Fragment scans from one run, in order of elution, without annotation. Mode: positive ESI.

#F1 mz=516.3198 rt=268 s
133.088 100
89.061 99
102.069 31
177.114 29
124.082 28
80.056 19
73.030 19
87.046 13
146.096 7
155.101 7
134.091 7
90.065 5
111.074 5
131.072 5
221.141 5

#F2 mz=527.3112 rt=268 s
133.088 100
89.061 80
177.114 59
144.079 28
221.141 16
166.092 14
102.069 8
124.083 8
131.072 6
134.091 6
87.045 6
178.118 5
90.064 4
479.253 4
188.105 4
435.227 4
80.056 4
199.096 4

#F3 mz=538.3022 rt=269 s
538.303 100
133.087 4
535.294 3
89.061 3
535.796 2
177.114 2
144.078 1
536.296 1
166.092 1
221.141 1

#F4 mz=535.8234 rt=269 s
133.088 100
89.061 72
177.114 56
144.079 31
166.092 16
221.141 15
102.069 13
124.082 13
87.046 8
513.279 7
134.091 6
131.071 6
188.105 6
80.056 6
103.041 6
178.118 5
90.064 5
146.095 5
251.084 5
155.101 5
175.099 4
435.223 4

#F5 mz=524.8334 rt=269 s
133.087 100
89.061 79
177.114 51
144.079 20
221.141 17
523.278 12
102.069 12
124.082 8
87.045 8
166.092 7
134.091 6
80.056 6
155.102 5
131.072 5
73.030 5
287.150 4
103.041 4

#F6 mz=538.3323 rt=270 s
133.088 100
89.061 85
177.114 32
102.069 30
124.082 26
73.030 16
80.056 16
87.045 13
146.096 9
155.101 9
134.091 7
90.065 5
131.072 5
111.074 4
221.141 4

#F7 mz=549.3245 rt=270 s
133.088 100
89.061 71
177.114 57
144.079 33
221.141 17
166.092 16
134.091 8
102.069 7
87.046 7
124.082 7
131.072 6
178.118 6
188.105 5

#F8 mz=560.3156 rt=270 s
560.316 100
557.307 3
133.087 3
89.061 2
557.809 2
177.114 2
144.079 1
166.092 1
558.309 1
221.141 1

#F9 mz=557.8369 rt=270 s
133.088 100
89.061 68
177.114 62
144.079 45
166.092 27
221.141 19
188.105 11
134.091 8
210.118 6
131.072 6
265.169 5
535.295 5
178.118 5
87.046 5
175.100 4
277.100 4

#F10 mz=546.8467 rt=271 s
133.088 100
89.061 78
177.114 56
144.079 28
221.141 15
166.092 13
545.293 10
124.082 8
102.069 8
134.091 7
131.072 6
87.046 6
155.102 4
188.105 4

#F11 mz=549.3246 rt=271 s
133.088 100
89.061 80
177.114 55
144.079 28
166.092 15
221.142 12
102.069 7
87.045 7
131.072 7
124.082 7
134.091 7
188.105 5
90.064 5
178.118 4
155.101 4

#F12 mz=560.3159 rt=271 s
560.316 100
133.088 11
89.061 6
177.115 5
557.307 3
124.082 2
102.069 2
557.808 2
144.079 2
155.101 1
146.095 1
221.141 1
558.310 1
87.046 1
166.092 1
134.091 1
80.056 1
73.030 1
131.072 1
178.118 1

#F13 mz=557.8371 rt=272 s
133.088 100
89.061 70
177.115 38
102.069 26
124.082 24
87.046 10
80.056 9
155.101 9
146.096 9
144.079 8
73.030 7
221.141 6
131.072 6
166.093 6
134.091 5

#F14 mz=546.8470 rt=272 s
133.088 100
89.061 75
177.115 55
144.079 27
221.141 16
166.092 13
124.082 12
102.069 9
545.288 8
103.040 8
87.046 7
131.072 7
178.118 5
155.101 5
134.091 5
331.178 4

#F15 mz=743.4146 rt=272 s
743.412 100
740.403 14
133.088 12
740.905 11
89.061 8
741.406 6
177.114 6
481.269 3
437.242 2
741.907 2
349.186 2
525.290 2
305.160 2
393.214 2
155.072 1
375.206 1
287.152 1
137.063 1
569.320 1
87.046 1
221.142 1
243.127 1

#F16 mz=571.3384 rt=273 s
133.088 100
89.061 72
177.114 55
144.079 34
166.092 18
221.141 17
87.045 8
102.069 7
134.091 7
124.082 7
188.105 6
131.072 5
178.118 5
569.321 5
90.065 4

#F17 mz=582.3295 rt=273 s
582.329 100
133.088 3
579.321 3
89.061 2
579.822 2
177.114 2
144.079 2
166.092 1
580.323 1
221.141 1

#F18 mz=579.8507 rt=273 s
133.088 100
89.061 62
177.114 58
144.079 45
166.092 30
221.141 21
188.105 14
134.091 8
178.118 7
265.168 5
210.119 5
87.046 5
131.072 4
122.065 4
419.230 4
124.082 4

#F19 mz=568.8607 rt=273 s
133.088 100
89.061 72
177.114 52
144.079 27
221.141 18
166.092 14
567.307 12
124.082 9
102.069 8
87.045 7
131.072 6
155.102 5
134.091 5
188.106 5
178.118 4

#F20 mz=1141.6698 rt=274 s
1141.670 100
133.088 1
89.062 1

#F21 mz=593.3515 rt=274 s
133.088 100
89.061 65
343.170 59
177.114 57
144.079 34
166.092 19
221.141 17
344.173 13
591.325 12
188.105 8
134.091 7
466.239 6
124.082 6
87.045 6
131.072 6
102.069 6
155.101 5
467.246 5
178.118 5
265.168 4

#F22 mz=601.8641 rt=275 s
133.088 100
89.061 63
177.114 62
144.079 45
166.092 28
221.141 19
188.105 16
210.119 7
134.091 6
265.168 6
87.045 5
178.118 5
131.072 5
175.098 4

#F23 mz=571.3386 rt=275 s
133.088 100
89.061 66
177.114 49
144.078 27
221.141 15
569.321 13
166.092 12
131.073 9
134.091 7
124.083 7
87.046 7
102.069 6
568.307 6
175.099 5
188.106 5
287.148 4

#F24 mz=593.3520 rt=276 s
343.170 100
344.173 22
133.088 20
89.061 15
591.325 14
177.114 11
466.240 8
467.247 7
144.079 7

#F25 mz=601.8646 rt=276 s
133.088 100
89.061 60
177.115 38
102.069 23
124.082 23
155.101 11
87.046 9
146.096 9
80.056 9
73.030 8
144.079 7
221.142 6
131.072 6
166.092 5
134.091 5
175.099 4

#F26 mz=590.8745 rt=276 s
343.170 100
344.173 21
466.240 9
467.246 7

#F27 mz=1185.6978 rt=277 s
1185.696 100
591.321 7
592.327 3
343.169 2
593.339 2
133.087 2
303.175 1
89.063 1
629.273 1
1181.734 1
613.316 1
466.237 1
177.116 1
1182.741 1

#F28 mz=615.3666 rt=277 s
133.088 100
89.062 74
177.115 58
144.079 35
166.092 20
221.142 18
188.106 8
365.153 8
102.069 8
87.046 7
134.092 7
124.083 7
613.311 6
131.072 6
613.342 6
178.118 5
612.335 5
265.168 5
155.101 4

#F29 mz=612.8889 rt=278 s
133.088 100
89.061 64
177.115 58
365.153 49
144.079 31
166.093 16
221.142 15
611.336 14
490.240 12
366.157 11
124.083 8
343.170 8
188.106 8
87.046 8
102.070 7
155.101 7
134.092 6
131.073 6
325.157 5
265.169 4
591.323 4
178.118 4

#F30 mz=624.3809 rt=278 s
133.088 100
89.062 55
622.038 45
177.115 43
124.082 21
102.069 21
155.101 14
146.096 11
221.142 9
87.046 9
144.079 8
80.056 7
343.170 7
134.091 6
131.072 6
540.014 6
166.093 5
73.030 5
175.099 4

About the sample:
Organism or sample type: Homo sapiens
Instrument: maXis
This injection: extract: 90% ethanol, resuspended in 50% methanol; material: feces (swab extract); method: C18 RP-UHPLC, positive ESI, Bruker maXis Impact HD
Dataset: feeding study
